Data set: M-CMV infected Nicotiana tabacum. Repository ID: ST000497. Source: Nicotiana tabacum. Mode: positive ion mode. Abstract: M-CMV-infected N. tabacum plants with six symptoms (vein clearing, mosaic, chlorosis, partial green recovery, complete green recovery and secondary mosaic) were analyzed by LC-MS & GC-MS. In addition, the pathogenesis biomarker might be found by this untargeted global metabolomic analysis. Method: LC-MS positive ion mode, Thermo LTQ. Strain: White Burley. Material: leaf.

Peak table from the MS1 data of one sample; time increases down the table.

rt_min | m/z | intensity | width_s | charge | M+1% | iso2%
2.24 | 322.9 | 6.0e4 | 2 | 1 | 30 | 22
2.24 | 301.2 | 3.5e4 | 2 | - | - | -
2.24 | 483.3 | 2.1e4 | 2 | - | - | -
2.24 | 328.2 | 1.8e4 | 2 | - | - | -
2.24 | 378.2 | 1.5e4 | 2 | - | - | -
2.24 | 146.1 | 2.8e4 | 5 | - | - | -
2.24 | 362.1 | 2.5e4 | 1 | - | - | -
2.24 | 438.3 | 2.4e4 | 1 | - | - | -
2.24 | 361.4 | 1.7e4 | 2 | - | - | -
2.25 | 515.3 | 2.7e4 | 2 | 1 | 40 | -
2.25 | 439.1 | 2.4e4 | 2 | - | - | -
2.25 | 367.4 | 1.6e4 | 2 | - | - | -
2.25 | 310.2 | 1.5e4 | 2 | - | - | -
2.26 | 370.2 | 4.4e4 | 2 | - | - | -
2.26 | 518.1 | 4.0e4 | 3 | 1 | 36 | 20
2.26 | 554.1 | 2.8e4 | 2 | 1 | 42 | -
2.26 | 839.0 | 2.3e4 | 1 | - | - | -
2.26 | 371.3 | 2.0e4 | 2 | - | - | -
2.26 | 503.2 | 1.4e4 | 2 | - | - | -
2.26 | 495.5 | 1.4e4 | 7 | - | - | -
2.26 | 441.2 | 6.4e4 | 2 | 1 | 24 | 8
2.26 | 488.0 | 6.3e4 | 2 | - | - | -
2.26 | 681.3 | 3.6e4 | 2 | - | - | -
2.26 | 283.0 | 2.8e4 | 2 | - | - | -
2.26 | 440.3 | 2.2e4 | 3 | - | - | -
2.26 | 489.4 | 1.9e4 | 3 | - | - | -
2.26 | 341.0 | 1.8e4 | 2 | - | - | -
2.26 | 241.8 | 1.5e4 | 2 | - | - | -
2.27 | 417.2 | 3.9e4 | 2 | - | - | -
2.27 | 487.2 | 3.0e4 | 8 | - | - | -
2.27 | 231.3 | 1.9e4 | 2 | - | - | -
2.27 | 482.4 | 1.5e4 | 3 | - | - | -
2.27 | 746.2 | 1.3e4 | 2 | - | - | -
2.28 | 486.5 | 4.7e4 | 8 | - | - | -
2.28 | 208.1 | 4.1e4 | 3 | - | - | -
2.28 | 413.1 | 3.2e4 | 2 | - | - | -
2.28 | 294.1 | 1.9e4 | 3 | - | - | -
2.29 | 227.1 | 5.8e4 | 2 | 1 | 24 | -
2.29 | 502.6 | 3.7e4 | 7 | - | - | -
2.29 | 431.0 | 2.5e4 | 2 | 1 | 33 | -
2.29 | 276.1 | 2.1e4 | 2 | - | - | -
2.29 | 293.0 | 2.0e4 | 2 | - | - | -
2.29 | 249.0 | 1.9e4 | 2 | - | - | -
2.29 | 117.0 | 1.8e4 | 12 | - | - | -
2.29 | 134.0 | 1.7e4 | 9 | - | - | -
2.29 | 237.1 | 1.6e4 | 2 | - | - | -
2.29 | 408.4 | 1.4e4 | 3 | - | - | -
2.29 | 385.3 | 1.3e4 | 2 | - | - | -
2.29 | 284.1 | 4.5e4 | 2 | - | - | -
2.29 | 483.0 | 2.6e4 | 2 | - | - | -
2.29 | 529.2 | 1.4e4 | 2 | - | - | -
2.29 | 336.1 | 1.3e4 | 6 | - | - | -
2.30 | 298.2 | 5.8e4 | 2 | 1 | 25 | -
2.30 | 342.3 | 2.1e4 | 2 | - | - | -
2.30 | 289.1 | 2.0e4 | 3 | - | - | -
2.31 | 338.0 | 1.9e4 | 3 | - | - | -
2.31 | 264.0 | 1.4e4 | 5 | - | - | -
2.31 | 256.1 | 6.1e4 | 2 | 1 | 23 | -
2.31 | 338.3 | 1.7e4 | 3 | - | - | -
2.31 | 421.5 | 1.5e4 | 2 | - | - | -
2.32 | 236.0 | 2.6e4 | 6 | - | - | -
2.32 | 281.1 | 2.1e4 | 3 | - | - | -
2.32 | 303.4 | 1.8e4 | 7 | - | - | -
2.33 | 127.1 | 1.6e4 | 38 | - | - | -
2.34 | 442.1 | 5.7e4 | 3 | - | - | -
2.34 | 545.2 | 3.8e4 | 2 | 1 | 22 | -
2.34 | 322.3 | 2.0e4 | 2 | - | - | -
2.34 | 442.7 | 3.4e4 | 3 | 1 | 14 | -
2.34 | 882.7 | 1.7e4 | 2 | 1 | 44 | -
2.34 | 177.1 | 1.4e4 | 9 | - | - | -
2.35 | 387.0 | 3.2e4 | 2 | - | - | -
2.35 | 268.1 | 1.7e4 | 14 | - | - | -
2.35 | 222.1 | 1.4e4 | 5 | - | - | -
2.36 | 342.1 | 6.0e4 | 2 | 1 | 24 | -
2.36 | 347.4 | 2.3e4 | 3 | - | - | -
2.36 | 349.3 | 1.8e4 | 3 | - | - | -
2.36 | 380.2 | 1.5e4 | 2 | - | - | -
2.36 | 82.3 | 1.5e4 | 4 | - | - | -
2.36 | 301.0 | 5.3e4 | 2 | - | - | -
2.36 | 599.5 | 3.8e4 | 2 | 1 | 50 | 8
2.36 | 407.6 | 2.1e4 | 3 | - | - | -
2.36 | 129.1 | 1.7e4 | 21 | - | - | -
2.36 | 310.1 | 1.7e4 | 3 | - | - | -
2.36 | 293.2 | 1.4e4 | 3 | - | - | -
2.36 | 536.1 | 1.4e4 | 8 | - | - | -
2.37 | 323.3 | 5.4e4 | 2 | 1 | 34 | -
2.37 | 176.1 | 4.5e4 | 2 | - | - | -
2.37 | 408.1 | 2.0e4 | 2 | - | - | -
2.38 | 518.8 | 2.7e4 | 3 | - | - | -
2.38 | 235.2 | 1.8e4 | 5 | - | - | -
2.38 | 668.2 | 1.4e4 | 3 | - | - | -
2.39 | 450.2 | 1.7e4 | 2 | - | - | -
2.40 | 231.2 | 6.7e4 | 2 | - | - | -
2.40 | 224.1 | 1.6e4 | 12 | - | - | -
2.41 | 152.1 | 6.9e4 | 2 | - | - | -
2.41 | 190.1 | 6.6e4 | 2 | - | - | -
2.41 | 84.0 | 6.3e4 | 22 | - | - | -
2.41 | 118.0 | 5.1e4 | 22 | - | - | -
2.41 | 92.1 | 2.5e4 | 32 | - | - | -
2.41 | 144.1 | 1.7e4 | 21 | - | - | -
2.41 | 191.1 | 1.6e4 | 6 | - | - | -
2.41 | 502.2 | 4.3e4 | 3 | 1 | 48 | -
2.41 | 353.2 | 2.3e4 | 3 | - | - | -
2.41 | 334.7 | 1.9e4 | 11 | - | - | -
2.41 | 385.3 | 1.6e4 | 1 | - | - | -
2.42 | 340.2 | 3.5e4 | 2 | - | - | -
2.42 | 286.4 | 2.7e4 | 4 | - | - | -
2.42 | 221.1 | 1.6e4 | 3 | - | - | -
2.42 | 260.0 | 1.5e4 | 3 | - | - | -
2.42 | 482.4 | 1.5e4 | 2 | - | - | -
2.42 | 619.4 | 1.4e4 | 2 | 1 | 45 | -
2.43 | 174.2 | 5.6e4 | 2 | - | - | -
2.43 | 265.3 | 2.8e4 | 2 | - | - | -
2.43 | 416.1 | 1.7e4 | 2 | 1 | 34 | -
2.44 | 504.0 | 5.3e4 | 2 | 1 | 33 | -
2.44 | 509.3 | 3.0e4 | 4 | 1 | 38 | 19
2.44 | 519.2 | 2.4e4 | 5 | - | - | -
2.44 | 446.1 | 2.3e4 | 3 | - | - | -
2.44 | 296.3 | 1.8e4 | 4 | - | - | -
2.44 | 442.0 | 5.2e4 | 3 | 1 | 22 | -
2.44 | 387.8 | 1.4e4 | 6 | - | - | -
2.45 | 374.1 | 4.1e4 | 3 | 1 | 36 | -
2.45 | 112.1 | 1.5e4 | 2 | - | - | -
2.46 | 292.0 | 1.7e4 | 2 | - | - | -
2.46 | 173.1 | 1.5e4 | 22 | - | - | -
2.47 | 295.0 | 6.9e4 | 5 | - | - | -
2.47 | 731.0 | 6.9e4 | 1 | 1 | 37 | -
2.47 | 389.6 | 4.7e4 | 5 | - | - | -
2.47 | 415.0 | 1.7e4 | 2 | - | - | -
2.47 | 730.4 | 1.4e4 | 3 | - | - | -
2.47 | 649.8 | 1.4e4 | 3 | - | - | -
2.48 | 193.1 | 5.0e4 | 2 | - | - | -
2.48 | 292.5 | 4.6e4 | 4 | 1 | 24 | -
2.48 | 182.1 | 3.3e4 | 20 | - | - | -
2.48 | 439.2 | 2.5e4 | 2 | 1 | 47 | -
2.48 | 183.1 | 1.9e4 | 32 | - | - | -
2.48 | 455.1 | 1.9e4 | 2 | 1 | 38 | -
2.49 | 590.9 | 2.1e4 | 9 | - | - | -
2.49 | 685.1 | 1.8e4 | 3 | - | - | -
2.49 | 417.3 | 1.3e4 | 4 | - | - | -
2.50 | 242.2 | 1.5e4 | 4 | - | - | -
2.50 | 598.3 | 6.0e4 | 6 | - | - | -
2.50 | 519.3 | 2.5e4 | 3 | - | - | -
2.50 | 165.0 | 2.1e4 | 23 | - | - | -
2.50 | 416.2 | 1.8e4 | 4 | - | - | -
2.50 | 272.2 | 1.5e4 | 8 | - | - | -
2.51 | 466.3 | 5.2e4 | 2 | 1 | 21 | -
2.51 | 262.3 | 4.6e4 | 2 | 1 | 25 | 20
2.51 | 333.3 | 2.0e4 | 2 | - | - | -
2.51 | 346.1 | 1.7e4 | 3 | - | - | -
2.51 | 330.2 | 1.5e4 | 2 | - | - | -
2.51 | 80.2 | 1.4e4 | 6 | - | - | -
2.52 | 145.1 | 3.2e4 | 9 | - | - | -
2.52 | 226.2 | 1.5e4 | 8 | - | - | -
2.52 | 275.4 | 1.4e4 | 3 | - | - | -
2.52 | 413.5 | 1.4e4 | 2 | - | - | -
2.52 | 274.1 | 1.4e4 | 2 | - | - | -
2.53 | 145.9 | 6.1e4 | 2 | - | - | -
2.53 | 597.5 | 5.5e4 | 8 | 1 | 43 | 10
2.53 | 496.5 | 4.9e4 | 2 | 1 | 46 | 18
2.53 | 276.1 | 4.3e4 | 2 | - | - | -
2.53 | 392.1 | 4.1e4 | 3 | 1 | 30 | -
2.53 | 613.7 | 2.0e4 | 4 | - | - | -
2.53 | 249.2 | 1.9e4 | 2 | - | - | -
2.53 | 277.1 | 1.8e4 | 2 | - | - | -
2.53 | 535.8 | 1.3e4 | 4 | - | - | -
2.53 | 300.2 | 7.3e4 | 2 | - | - | -
2.53 | 371.9 | 7.0e4 | 2 | - | - | -
2.53 | 280.1 | 6.8e4 | 22 | - | - | -
2.53 | 201.0 | 4.4e4 | 5 | - | - | -
2.53 | 370.1 | 4.0e4 | 2 | - | - | -
2.53 | 356.2 | 3.3e4 | 2 | - | - | -
2.53 | 355.2 | 2.5e4 | 3 | - | - | -
2.53 | 377.3 | 2.0e4 | 1 | - | - | -
2.53 | 534.3 | 1.9e4 | 2 | - | - | -
2.53 | 285.2 | 1.8e4 | 2 | - | - | -
2.53 | 286.3 | 1.6e4 | 5 | - | - | -
2.53 | 482.6 | 1.4e4 | 3 | - | - | -
2.53 | 310.2 | 1.4e4 | 4 | - | - | -
2.54 | 309.5 | 3.1e4 | 3 | - | - | -
2.54 | 371.2 | 2.8e4 | 2 | - | - | -
2.55 | 413.1 | 4.2e4 | 3 | 1 | 30 | -
2.55 | 200.1 | 3.0e4 | 22 | - | - | -
2.55 | 309.1 | 1.6e4 | 2 | - | - | -
2.55 | 405.3 | 1.6e4 | 4 | - | - | -
2.55 | 617.9 | 4.3e4 | 2 | 1 | 23 | -
2.55 | 623.1 | 3.2e4 | 2 | 1 | 35 | -
2.55 | 218.1 | 2.1e4 | 10 | - | - | -
2.55 | 484.6 | 2.0e4 | 3 | - | - | -
2.55 | 403.1 | 1.9e4 | 3 | - | - | -
2.55 | 583.7 | 1.9e4 | 5 | 1 | 50 | -
2.55 | 622.5 | 1.8e4 | 3 | - | - | -
2.55 | 385.2 | 1.7e4 | 2 | - | - | -
2.55 | 464.2 | 1.5e4 | 3 | 1 | 47 | -
2.56 | 354.2 | 2.2e4 | 2 | - | - | -
2.56 | 470.4 | 1.7e4 | 3 | 1 | 37 | -
2.56 | 381.4 | 1.5e4 | 2 | - | - | -
2.57 | 230.1 | 1.9e4 | 2 | - | - | -
2.57 | 316.3 | 1.7e4 | 2 | - | - | -
2.58 | 232.1 | 2.2e4 | 4 | - | - | -
2.58 | 85.1 | 2.9e4 | 21 | - | - | -
2.58 | 433.3 | 2.5e4 | 2 | - | - | -
2.58 | 540.4 | 1.5e4 | 3 | - | - | -
2.60 | 355.1 | 3.6e4 | 2 | - | - | -
2.60 | 160.1 | 2.1e4 | 22 | - | - | -
2.60 | 234.1 | 3.0e4 | 22 | - | - | -
2.60 | 370.1 | 2.9e4 | 2 | - | - | -
2.60 | 252.1 | 2.8e4 | 2 | - | - | -
2.60 | 258.2 | 1.9e4 | 3 | - | - | -
2.61 | 219.1 | 4.3e4 | 2 | - | - | -
2.61 | 250.9 | 3.0e4 | 2 | - | - | -
2.61 | 215.0 | 2.7e4 | 2 | - | - | -
2.61 | 510.2 | 1.9e4 | 4 | - | - | -
2.61 | 229.1 | 1.5e4 | 4 | - | - | -
2.62 | 179.1 | 3.6e4 | 2 | - | - | -
2.62 | 143.1 | 2.0e4 | 33 | - | - | -
2.63 | 409.3 | 5.6e4 | 2 | 1 | 21 | 17
2.63 | 225.1 | 2.4e4 | 2 | - | - | -
2.63 | 461.4 | 2.2e4 | 2 | - | - | -
2.63 | 240.2 | 2.0e4 | 2 | - | - | -
2.63 | 789.7 | 1.5e4 | 1 | - | - | -
2.63 | 516.5 | 6.2e4 | 11 | - | - | -
2.63 | 455.4 | 3.4e4 | 2 | - | - | -
2.63 | 221.1 | 2.9e4 | 2 | - | - | -
2.63 | 456.4 | 2.9e4 | 2 | - | - | -
2.63 | 576.8 | 2.6e4 | 2 | - | - | -
2.63 | 536.2 | 2.0e4 | 3 | - | - | -
2.63 | 509.7 | 1.9e4 | 6 | - | - | -
2.63 | 289.2 | 1.7e4 | 2 | - | - | -
2.63 | 402.3 | 1.4e4 | 2 | - | - | -
2.63 | 535.4 | 1.4e4 | 3 | - | - | -
2.64 | 557.8 | 3.4e4 | 2 | - | - | -
2.64 | 363.3 | 3.1e4 | 9 | 1 | 22 | -
2.64 | 336.2 | 2.9e4 | 2 | - | - | -
2.64 | 426.0 | 2.8e4 | 2 | - | - | -
2.64 | 468.9 | 2.5e4 | 2 | - | - | -
2.64 | 365.2 | 2.4e4 | 4 | - | - | -
2.64 | 558.6 | 2.4e4 | 3 | 1 | 53 | -
2.64 | 437.0 | 2.2e4 | 2 | - | - | -
2.64 | 403.2 | 1.7e4 | 3 | - | - | -
2.64 | 335.2 | 1.6e4 | 3 | - | - | -
2.64 | 401.0 | 1.6e4 | 2 | - | - | -
2.64 | 432.5 | 1.6e4 | 4 | - | - | -
2.64 | 412.3 | 1.5e4 | 2 | - | - | -
2.64 | 580.7 | 1.5e4 | 2 | - | - | -
2.64 | 356.0 | 1.4e4 | 2 | - | - | -
2.65 | 324.2 | 7.2e4 | 2 | 1 | 17 | -
2.65 | 329.3 | 5.5e4 | 2 | 1 | 29 | -
2.65 | 190.2 | 4.7e4 | 2 | - | - | -
2.65 | 335.8 | 4.1e4 | 2 | - | - | -
2.65 | 427.0 | 3.8e4 | 2 | - | - | -
2.65 | 299.9 | 3.7e4 | 2 | - | - | -
2.65 | 435.4 | 3.0e4 | 2 | 1 | 39 | -
2.65 | 428.2 | 2.7e4 | 2 | - | - | -
2.65 | 374.2 | 2.1e4 | 4 | - | - | -
2.65 | 357.4 | 2.0e4 | 2 | - | - | -
2.65 | 445.2 | 1.7e4 | 4 | - | - | -
2.65 | 376.2 | 7.2e4 | 2 | - | - | -
2.65 | 421.4 | 7.0e4 | 2 | 1 | 46 | 27
2.65 | 211.2 | 4.8e4 | 2 | - | - | -
2.65 | 439.2 | 4.5e4 | 2 | - | - | -
2.65 | 434.1 | 3.9e4 | 2 | 1 | 26 | 30
2.65 | 381.3 | 3.2e4 | 2 | - | - | -
2.65 | 373.3 | 3.1e4 | 2 | - | - | -
2.65 | 257.5 | 2.4e4 | 4 | - | - | -
2.65 | 573.2 | 2.3e4 | 2 | - | - | -
2.65 | 217.0 | 2.2e4 | 3 | - | - | -
2.65 | 407.2 | 2.0e4 | 3 | - | - | -
2.65 | 589.3 | 1.9e4 | 2 | - | - | -
2.65 | 577.3 | 1.8e4 | 3 | - | - | -
2.65 | 480.1 | 1.8e4 | 4 | - | - | -
2.65 | 443.1 | 1.8e4 | 2 | - | - | -
2.65 | 578.4 | 1.5e4 | 2 | - | - | -
2.66 | 470.4 | 5.2e4 | 2 | - | - | -
2.66 | 610.3 | 3.7e4 | 2 | 1 | 63 | -
2.66 | 591.0 | 3.5e4 | 3 | - | - | -
2.66 | 347.0 | 3.3e4 | 3 | - | - | -
2.66 | 471.5 | 2.7e4 | 2 | - | - | -
2.66 | 302.2 | 2.3e4 | 6 | - | - | -
2.66 | 448.2 | 2.3e4 | 2 | - | - | -
2.66 | 216.1 | 2.3e4 | 7 | - | - | -
2.66 | 604.4 | 2.2e4 | 3 | - | - | -
2.66 | 110.1 | 1.7e4 | 2 | - | - | -
2.66 | 433.3 | 1.6e4 | 4 | - | - | -
2.66 | 506.6 | 1.6e4 | 3 | - | - | -
2.66 | 261.0 | 1.6e4 | 3 | - | - | -
2.66 | 382.2 | 1.4e4 | 4 | - | - | -
2.66 | 570.8 | 1.4e4 | 2 | - | - | -
2.67 | 574.9 | 6.8e4 | 2 | 1 | 39 | -
2.67 | 387.0 | 5.5e4 | 2 | 1 | 32 | -
2.67 | 607.1 | 5.3e4 | 2 | 1 | 36 | -
2.67 | 609.1 | 4.3e4 | 2 | - | - | -
2.67 | 258.1 | 4.2e4 | 2 | - | - | -
2.67 | 453.3 | 4.2e4 | 3 | - | - | -
2.67 | 596.7 | 4.0e4 | 3 | 1 | 60 | -
2.67 | 605.4 | 3.4e4 | 2 | - | - | -
2.67 | 413.2 | 3.3e4 | 2 | - | - | -
2.67 | 628.3 | 3.1e4 | 2 | - | - | -
2.67 | 454.4 | 3.0e4 | 2 | - | - | -
2.67 | 383.4 | 2.8e4 | 2 | - | - | -
2.67 | 306.2 | 2.5e4 | 5 | - | - | -
2.67 | 366.2 | 2.4e4 | 2 | - | - | -
2.67 | 245.1 | 2.2e4 | 6 | - | - | -
2.67 | 590.6 | 2.1e4 | 4 | - | - | -
2.67 | 614.4 | 2.0e4 | 6 | - | - | -
2.67 | 348.1 | 1.9e4 | 3 | - | - | -
2.67 | 612.3 | 1.8e4 | 1 | - | - | -
2.67 | 593.2 | 1.7e4 | 3 | - | - | -
2.67 | 487.5 | 1.5e4 | 2 | - | - | -
2.67 | 458.0 | 1.5e4 | 3 | - | - | -
2.67 | 599.6 | 1.5e4 | 3 | - | - | -
2.67 | 486.7 | 1.4e4 | 2 | - | - | -
2.67 | 622.1 | 3.5e4 | 2 | - | - | -
2.67 | 468.3 | 2.0e4 | 2 | - | - | -
2.67 | 615.2 | 1.9e4 | 2 | 1 | 60 | -
2.67 | 572.6 | 1.7e4 | 1 | - | - | -
2.67 | 352.2 | 1.6e4 | 2 | - | - | -
2.67 | 268.2 | 1.4e4 | 5 | - | - | -
2.68 | 291.2 | 7.5e4 | 2 | 1 | 19 | -
2.68 | 347.5 | 2.9e4 | 1 | - | - | -
2.68 | 316.1 | 2.6e4 | 3 | - | - | -
2.68 | 436.0 | 1.6e4 | 2 | - | - | -
2.68 | 568.1 | 1.6e4 | 4 | - | - | -
2.69 | 183.2 | 3.1e4 | 2 | - | - | -
2.69 | 271.1 | 1.6e4 | 9 | - | - | -
2.69 | 373.6 | 1.4e4 | 3 | - | - | -
2.69 | 498.4 | 1.4e4 | 1 | - | - | -
2.69 | 517.2 | 3.8e4 | 4 | - | - | -
2.69 | 536.1 | 3.5e4 | 2 | 1 | 41 | -
2.69 | 532.5 | 3.4e4 | 2 | - | - | -
2.69 | 533.2 | 1.7e4 | 3 | - | - | -
2.70 | 150.1 | 4.9e4 | 12 | - | - | -
2.70 | 484.1 | 2.8e4 | 5 | - | - | -
2.70 | 174.1 | 2.6e4 | 7 | - | - | -
2.70 | 567.4 | 2.0e4 | 2 | - | - | -
2.70 | 726.3 | 1.5e4 | 4 | - | - | -
2.71 | 333.1 | 4.2e4 | 3 | - | - | -
2.71 | 167.1 | 3.1e4 | 9 | - | - | -
2.71 | 702.1 | 3.0e4 | 3 | 1 | 23 | -
2.71 | 85.1 | 2.6e4 | 6 | - | - | -
2.71 | 115.1 | 2.3e4 | 6 | - | - | -
2.71 | 725.2 | 1.8e4 | 3 | - | - | -
2.71 | 334.2 | 5.8e4 | 2 | - | - | -
2.71 | 499.0 | 3.7e4 | 2 | - | - | -
2.71 | 336.2 | 2.4e4 | 2 | - | - | -
2.71 | 162.1 | 2.1e4 | 5 | - | - | -
2.71 | 80.2 | 1.3e4 | 5 | - | - | -
2.72 | 357.2 | 4.8e4 | 3 | 1 | 34 | -
2.72 | 713.5 | 2.8e4 | 1 | 1 | 38 | -
2.73 | 344.2 | 6.9e4 | 3 | 1 | 36 | -
2.73 | 414.2 | 3.6e4 | 2 | 1 | 27 | -
2.73 | 465.4 | 2.6e4 | 2 | - | - | -
2.73 | 460.2 | 2.3e4 | 3 | - | - | -
2.73 | 457.3 | 1.5e4 | 3 | - | - | -
2.74 | 419.4 | 3.2e4 | 2 | 1 | 21 | -
2.74 | 406.0 | 1.9e4 | 2 | - | - | -
2.74 | 266.2 | 1.7e4 | 6 | - | - | -
2.74 | 721.5 | 1.9e4 | 2 | - | - | -
2.74 | 403.3 | 1.6e4 | 2 | - | - | -
2.75 | 115.9 | 4.7e4 | 6 | - | - | -
2.75 | 210.0 | 3.1e4 | 5 | - | - | -
2.75 | 494.2 | 2.7e4 | 3 | 1 | 28 | -
2.75 | 190.1 | 2.5e4 | 5 | - | - | -
2.75 | 468.5 | 1.9e4 | 5 | - | - | -
2.75 | 422.3 | 1.7e4 | 2 | - | - | -
2.75 | 286.5 | 1.7e4 | 2 | - | - | -
2.76 | 493.8 | 2.9e4 | 3 | - | - | -
2.76 | 500.5 | 2.5e4 | 5 | - | - | -
2.76 | 303.5 | 2.3e4 | 7 | - | - | -
2.76 | 494.6 | 2.0e4 | 4 | - | - | -
2.76 | 288.1 | 1.7e4 | 14 | - | - | -
2.76 | 439.3 | 5.0e4 | 2 | - | - | -
2.76 | 499.4 | 4.5e4 | 2 | - | - | -
2.76 | 434.2 | 3.9e4 | 2 | - | - | -
2.76 | 326.2 | 2.7e4 | 4 | - | - | -
2.76 | 519.1 | 2.4e4 | 2 | - | - | -
2.76 | 501.2 | 2.3e4 | 2 | 1 | 40 | -
2.76 | 441.2 | 1.8e4 | 5 | - | - | -
2.76 | 298.1 | 1.7e4 | 2 | - | - | -
2.76 | 490.2 | 1.5e4 | 2 | - | - | -
2.77 | 331.1 | 5.2e4 | 2 | - | - | -
2.77 | 508.0 | 4.2e4 | 2 | - | - | -
2.77 | 479.0 | 2.5e4 | 3 | - | - | -
2.77 | 597.5 | 1.8e4 | 2 | - | - | -
2.77 | 359.3 | 1.4e4 | 4 | - | - | -
2.77 | 541.2 | 1.4e4 | 3 | - | - | -
2.77 | 423.5 | 1.3e4 | 2 | - | - | -
2.78 | 851.9 | 7.1e4 | 2 | 1 | 65 | -
2.78 | 849.9 | 5.9e4 | 1 | - | - | -
2.78 | 477.2 | 5.5e4 | 3 | - | - | -
2.78 | 538.0 | 3.7e4 | 2 | - | - | -
2.78 | 479.9 | 3.6e4 | 3 | - | - | -
2.78 | 510.0 | 3.4e4 | 1 | - | - | -
2.78 | 351.2 | 2.9e4 | 3 | - | - | -
2.78 | 498.1 | 2.7e4 | 3 | - | - | -
2.78 | 332.2 | 2.7e4 | 3 | - | - | -
2.78 | 738.3 | 2.5e4 | 2 | - | - | -
2.78 | 618.3 | 2.4e4 | 3 | - | - | -
2.78 | 619.4 | 2.4e4 | 2 | - | - | -
2.78 | 485.8 | 2.1e4 | 3 | - | - | -
